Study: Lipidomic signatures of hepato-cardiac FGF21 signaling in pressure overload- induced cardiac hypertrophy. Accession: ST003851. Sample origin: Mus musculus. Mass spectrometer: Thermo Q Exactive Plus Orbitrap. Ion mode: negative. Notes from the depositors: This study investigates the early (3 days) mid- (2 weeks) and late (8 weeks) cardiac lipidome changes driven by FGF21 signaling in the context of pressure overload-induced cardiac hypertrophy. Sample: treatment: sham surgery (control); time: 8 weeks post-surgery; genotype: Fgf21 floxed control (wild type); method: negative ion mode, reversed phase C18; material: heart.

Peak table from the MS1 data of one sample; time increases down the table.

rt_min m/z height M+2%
16.60 507.0283 6.1e4 -
16.61 479.0340 8.2e4 -
16.61 231.0048 7.9e4 -
16.61 675.0480 7.1e4 -
16.61 205.0086 6.5e4 -
16.62 275.1406 6.6e4 -
16.62 174.9978 6.4e4 -
16.64 483.0090 7.1e4 -
16.64 189.8605 6.9e4 -
16.64 557.0258 6.8e4 -
16.65 209.9483 1.7e5 -
16.65 237.1243 6.3e4 -
16.65 174.8279 6.2e4 -
16.65 569.0246 6.1e4 -
16.67 207.0768 7.1e4 -
16.67 249.8920 6.6e4 -
16.67 547.0588 6.4e4 -
16.67 610.5618 6.2e4 -
16.68 467.0339 6.4e4 -
16.68 481.3330 6.1e4 -
16.68 265.1559 6.0e4 -
16.69 363.0096 6.1e4 -
16.72 365.0049 9.1e4 -
16.72 212.9974 8.4e4 -
16.72 332.9985 6.1e4 -
16.73 209.0036 8.1e4 -
16.73 625.0503 7.9e4 -
16.73 161.8883 7.6e4 -
16.73 230.9877 7.1e4 -
16.73 449.0240 6.3e4 -
16.73 381.0202 6.1e4 -
16.75 595.0231 6.6e4 -
16.75 549.0378 6.2e4 -
16.77 332.8560 7.2e4 -
16.77 433.0488 7.1e4 -
16.77 445.0321 6.8e4 -
16.79 238.9321 9.1e4 -
16.79 232.9296 7.5e4 -
16.80 158.8919 3.2e5 -
16.82 581.0442 6.2e4 -
16.83 162.8872 6.6e4 -
16.84 176.8584 2.9e5 -
16.85 746.6151 1.3e5 -
16.87 218.8773 1.0e5 -
16.88 371.0153 9.5e4 -
16.88 156.9798 8.5e4 -
16.94 567.0286 6.2e4 -
16.95 218.8771 9.6e4 -
16.96 647.0533 6.2e4 -
16.96 381.0202 6.2e4 -
16.98 341.0042 1.2e5 -
16.99 423.0084 7.1e4 -
16.99 269.0022 6.5e4 -
16.99 623.0350 6.5e4 -
16.99 295.0014 6.4e4 -
17.00 164.8880 9.3e4 -
17.00 413.0260 8.5e4 -
17.02 264.9909 7.7e4 -
17.02 263.7725 6.5e4 -
17.04 367.0205 6.7e4 -
17.05 230.9878 6.0e4 -
17.06 301.0121 7.4e4 -
17.09 218.8773 1.1e5 -
17.10 746.6148 1.4e5 -
17.10 245.0042 7.0e4 -
17.12 220.9838 7.7e4 -
17.12 363.0295 6.3e4 -
17.13 245.8244 1.5e5 -
17.13 235.9306 7.2e4 -
17.13 261.7754 6.7e4 -
17.13 559.0218 6.2e4 -
17.13 180.8894 6.0e4 -
17.15 218.8773 1.0e5 -
17.18 176.8584 3.2e5 -
17.18 679.0601 6.1e4 -
17.19 549.0381 6.6e4 -
17.24 421.0124 7.3e4 -
17.25 230.9881 6.0e4 -
17.27 331.0029 6.9e4 -
17.27 623.0545 6.2e4 -
17.27 483.0458 6.0e4 -
17.29 218.8772 9.0e4 -
17.29 244.9851 7.3e4 -
17.29 332.9985 6.9e4 -
17.29 505.0119 6.1e4 -
17.30 205.0086 6.6e4 -
17.30 449.0238 6.1e4 -
17.33 204.9887 1.1e5 -
17.34 591.0479 6.7e4 -
17.35 199.8503 1.5e5 -
17.36 162.9977 1.0e5 -
17.36 315.0078 7.5e4 -
17.36 230.9881 7.4e4 -
17.36 417.0174 6.5e4 -
17.37 451.0394 8.4e4 -
17.37 475.0214 6.0e4 -
17.38 176.8583 2.6e5 -
17.38 627.0295 6.8e4 -
17.40 158.8919 2.3e5 -
17.40 226.9944 1.1e5 -
17.40 519.0268 9.0e4 -
17.40 218.8772 8.5e4 -
17.41 557.0256 6.0e4 -
17.44 158.8919 2.6e5 -
17.44 230.9881 7.0e4 -
17.44 353.0048 6.5e4 -
17.44 641.0454 6.2e4 -
17.45 170.9864 1.3e5 -
17.45 395.0155 6.3e4 -
17.45 317.0062 6.0e4 -
17.46 621.0385 6.5e4 -
17.47 176.8583 3.0e5 -
17.47 351.0092 1.1e5 -
17.47 177.9075 6.9e4 -
17.48 507.0284 7.1e4 -
17.49 245.0041 7.2e4 -
17.51 230.9870 7.2e4 -
17.51 160.8409 7.1e4 -
17.52 221.0242 7.5e4 -
17.53 218.8773 9.8e4 -
17.53 481.0300 6.4e4 -
17.54 659.3434 6.3e4 -
17.54 631.0418 6.3e4 -
17.56 284.9971 6.7e4 -
17.56 613.0508 6.3e4 -
17.58 844.5968 7.1e4 -
17.59 427.0214 6.6e4 -
17.60 391.0024 6.0e4 -
17.61 267.0065 7.5e4 -
17.61 166.0498 6.1e4 -
17.63 218.8772 9.4e4 -
17.64 573.0575 6.2e4 -
17.64 401.0426 6.0e4 -
17.64 399.0272 6.0e4 -
17.65 449.0069 6.3e4 -
17.67 212.9974 9.1e4 -
17.68 245.0037 6.6e4 -
17.69 176.8584 3.1e5 -
17.69 152.8854 9.0e4 -
17.69 368.9997 8.3e4 -
17.69 162.8379 7.0e4 -
17.72 158.8918 2.1e5 -
17.72 230.9877 6.1e4 -
17.72 575.0532 6.0e4 -
17.73 176.8583 2.7e5 -
17.73 218.8772 8.5e4 -
17.75 308.9983 7.3e4 -
17.75 198.8636 6.5e4 -
17.79 525.0192 6.0e4 -
17.80 176.8583 2.9e5 -
17.80 679.0597 6.0e4 -
17.82 363.0096 6.0e4 -
17.83 607.0598 6.9e4 -
17.83 417.0174 6.5e4 -
17.89 176.8585 2.8e5 -
17.89 150.8883 2.2e5 -
17.90 158.8919 1.9e5 -
17.92 673.0519 6.4e4 -
17.96 647.0534 6.0e4 -
17.97 158.8919 2.0e5 -
17.97 199.8503 1.0e5 -
17.97 279.0065 7.0e4 -
17.97 347.0140 6.5e4 -
17.97 379.0207 6.3e4 -
17.99 229.0090 9.3e4 -
17.99 218.8774 8.4e4 -
17.99 271.0213 7.1e4 -
18.00 286.1413 6.2e4 -
18.00 563.0166 6.0e4 -
18.02 171.0190 6.9e4 -
18.03 158.8919 2.0e5 -
18.03 469.0297 1.0e5 -
18.03 230.9878 6.6e4 -
18.04 224.9952 6.9e4 -
18.08 599.0352 6.6e4 -
18.11 356.9996 9.2e4 -
18.15 335.0142 6.6e4 -
18.15 195.0067 6.1e4 -
18.16 445.0322 9.1e4 -
18.16 537.0182 6.2e4 -
18.16 477.0183 6.0e4 -
18.20 405.0173 9.7e4 -
18.20 307.0026 9.1e4 -
18.20 385.0315 8.3e4 -
18.20 839.6202 7.8e4 -
18.20 583.0401 7.6e4 -
18.20 693.0384 7.1e4 -
18.20 569.0244 7.0e4 -
18.20 427.0415 6.2e4 -
18.20 641.0453 6.1e4 -
18.21 383.0156 9.6e4 -
18.21 230.9883 8.5e4 -
18.21 274.9961 6.8e4 -
18.21 481.0132 6.7e4 -
18.21 494.1066 6.6e4 -
18.23 559.0415 7.4e4 -
18.23 367.0207 6.5e4 -
18.24 333.0188 8.9e4 -
18.24 385.0117 6.2e4 -
18.25 208.8485 1.8e5 -
18.25 199.8503 9.2e4 -
18.25 621.0386 6.1e4 -
18.29 575.0534 6.5e4 -
18.31 373.0110 1.2e5 -
18.31 255.0262 6.6e4 -
18.35 158.8919 1.9e5 -
18.35 396.1468 1.8e5 -
18.35 245.0043 7.3e4 -
18.36 395.0155 6.3e4 -
18.37 199.8502 8.0e4 -
18.38 509.0245 6.9e4 -
18.38 581.0443 6.3e4 -
18.40 647.0533 6.1e4 -
18.40 589.0320 6.0e4 -
18.41 273.0171 1.1e5 -
18.42 537.0182 6.0e4 -
18.43 365.0250 9.8e4 -
18.47 339.0090 1.0e5 -
18.47 199.8503 6.0e4 -
18.48 595.0232 6.6e4 -
18.48 254.0059 6.3e4 -
18.48 641.0453 6.2e4 -
18.49 269.0023 6.3e4 -
18.49 391.0026 6.1e4 -
18.49 347.0141 6.0e4 -
18.50 385.0314 6.7e4 -
18.51 193.8148 6.5e4 -
18.53 210.1242 6.0e4 -
18.54 395.0159 6.9e4 -
18.54 615.0467 6.8e4 -
18.54 230.9883 6.7e4 -
18.55 549.0379 6.0e4 -
18.56 567.0287 6.8e4 -
18.56 335.0342 6.7e4 -
18.57 201.8013 1.2e5 -
18.57 212.9974 8.1e4 -
18.57 627.0294 7.3e4 -
18.57 389.0062 6.6e4 -
18.57 271.0214 6.2e4 -
18.57 531.0471 6.1e4 -
18.58 763.6048 3.8e5 -
18.58 309.1748 2.6e5 -
18.58 746.6079 2.6e5 -
18.58 742.6331 2.4e5 -
18.58 353.2011 2.4e5 -
18.58 323.0140 1.3e5 -
18.58 180.9884 1.2e5 -
18.58 424.1786 1.1e5 -
18.58 382.1314 1.0e5 -
18.58 433.0122 1.0e5 -
18.58 625.0502 9.1e4 -
18.58 491.0540 7.7e4 -
18.58 647.0534 7.5e4 -
18.58 224.9983 7.4e4 -
18.58 643.0412 7.0e4 -
18.58 279.0066 6.4e4 -
18.58 591.0286 6.1e4 -
18.59 236.9954 9.6e4 -
18.59 633.0378 7.7e4 -
18.60 200.9973 1.0e5 -
18.63 545.0259 7.7e4 -
18.63 477.0182 6.2e4 -
18.64 176.8585 2.5e5 -
18.64 353.2163 1.2e5 -
18.64 421.0124 6.5e4 -
18.65 1045.8616 7.5e4 -
18.66 623.0545 7.0e4 -
18.66 441.2535 6.0e4 -
18.67 703.0424 7.0e4 -
18.68 321.0184 7.2e4 -
18.68 605.0438 6.7e4 -
18.68 213.8465 6.5e4 -
18.69 297.1468 2.9e5 -
18.69 410.1626 2.4e5 -
18.69 743.6363 1.3e5 -
18.69 181.0530 8.5e4 -
18.69 659.3434 8.5e4 -
18.69 423.0084 8.3e4 -
18.69 597.0562 8.0e4 -
18.69 503.0160 7.6e4 -
18.69 691.0422 7.5e4 -
18.69 183.0088 7.1e4 -
18.69 483.0091 6.6e4 -
18.70 266.1516 1.2e5 -
18.70 673.3589 9.5e4 -
18.70 323.1693 8.5e4 -
18.70 645.3278 8.0e4 -
18.70 435.0279 7.3e4 -
18.70 353.0049 6.8e4 -
18.72 313.1651 2.0e5 -
18.72 327.1919 1.0e5 -
18.72 387.0269 9.9e4 -
18.72 242.1761 7.0e4 -
18.72 307.1956 7.0e4 -
18.73 381.2325 1.2e5 -
18.73 635.0545 6.9e4 -
18.73 657.0572 6.7e4 -
18.74 279.1639 2.9e5 -
18.74 499.0411 6.5e4 -
18.74 659.0361 6.3e4 -
18.74 417.0012 6.3e4 -
18.74 619.0221 6.1e4 -
18.76 764.6080 1.0e5 -
18.77 746.6144 1.8e5 -
18.77 397.2273 1.1e5 -
18.77 529.0310 8.7e4 -
18.77 599.0352 8.1e4 -
18.77 300.9921 7.4e4 -
18.77 294.1832 7.0e4 -
18.77 701.5852 6.2e4 -
18.77 230.9883 6.2e4 -
18.78 411.0948 7.7e4 -
18.78 1025.7979 7.2e4 -
18.78 193.8147 6.0e4 -
18.80 326.1843 1.5e5 -
18.80 208.8485 1.2e5 -
18.80 367.2320 7.8e4 -
18.80 425.2588 6.5e4 -
18.80 675.0475 6.1e4 -
18.80 321.2112 6.0e4 -
18.81 299.1492 1.0e5 -
18.81 473.2832 7.9e4 -
18.81 425.1106 7.6e4 -
18.82 337.2065 1.5e5 -
18.83 293.1799 3.0e5 -
18.83 183.0090 6.5e4 -
18.83 295.1378 6.5e4 -
18.84 327.1808 2.6e5 -
18.84 207.0115 2.2e5 -
18.84 565.0491 7.0e4 -
18.86 341.1964 1.4e5 -
18.86 1044.8582 9.6e4 -
18.86 517.0313 6.5e4 -
18.88 729.6166 3.3e5 -
18.88 1027.8678 8.8e4 -
18.88 609.5584 8.8e4 -
18.89 581.5273 9.1e4 -
18.89 175.0867 6.0e4 -
18.90 243.0775 2.6e5 -
18.90 313.1761 7.6e4 -
18.90 485.0250 7.1e4 -
18.90 547.0587 6.1e4 -
18.90 573.0206 6.0e4 -
18.91 730.6203 1.4e5 -
18.91 527.0353 7.9e4 -
18.91 341.2072 6.8e4 -
18.91 607.0601 6.7e4 -
18.92 609.0388 7.9e4 -
18.92 193.0974 6.6e4 -
18.93 481.0134 7.0e4 -
18.94 429.0372 9.1e4 -
18.94 591.0481 7.3e4 -
18.94 541.0511 7.2e4 -
18.94 449.0072 6.8e4 -
18.94 598.5176 6.6e4 -
18.94 537.0393 6.3e4 -
18.94 443.0163 6.1e4 -
18.96 235.1086 1.9e5 -
18.96 259.0011 1.1e5 -
18.96 289.0120 9.1e4 -
18.96 513.0194 7.5e4 -
18.96 491.0541 6.1e4 -
18.97 381.0203 1.4e5 -
18.97 241.0104 1.4e5 -
18.97 363.0297 1.3e5 -
18.97 361.0140 9.0e4 -
18.97 477.0385 8.9e4 -
18.97 281.0258 8.8e4 -
18.97 230.9882 8.8e4 -
18.97 377.0084 7.5e4 -
18.97 345.0386 7.3e4 -
18.97 409.0510 6.4e4 -
18.97 417.0175 6.4e4 -
18.97 224.9984 6.3e4 -
18.97 595.0232 6.1e4 -
18.98 267.0101 1.8e5 -
18.98 258.1098 1.7e5 -
18.98 235.0033 1.7e5 -
18.98 349.0136 1.6e5 -
18.98 285.0007 1.6e5 -
18.98 299.0164 1.5e5 -
18.98 272.1257 1.4e5 -
18.98 188.9808 1.4e5 -
18.98 317.0071 1.4e5 -
18.98 252.9943 1.3e5 -
18.98 331.0233 1.3e5 -
18.98 413.0262 1.2e5 -
18.98 229.1191 1.2e5 -
18.98 395.0355 1.0e5 -
18.98 169.8750 1.0e5 -
18.98 249.0192 1.0e5 -
18.98 170.0812 1.0e5 -
18.98 159.0845 9.7e4 -
18.98 369.0364 9.5e4 -
18.98 209.0036 9.5e4 -
18.98 212.9975 9.3e4 -
18.98 431.0167 9.0e4 -
18.98 399.0106 8.9e4 -
18.98 445.0323 8.1e4 -
18.98 152.9957 8.0e4 -
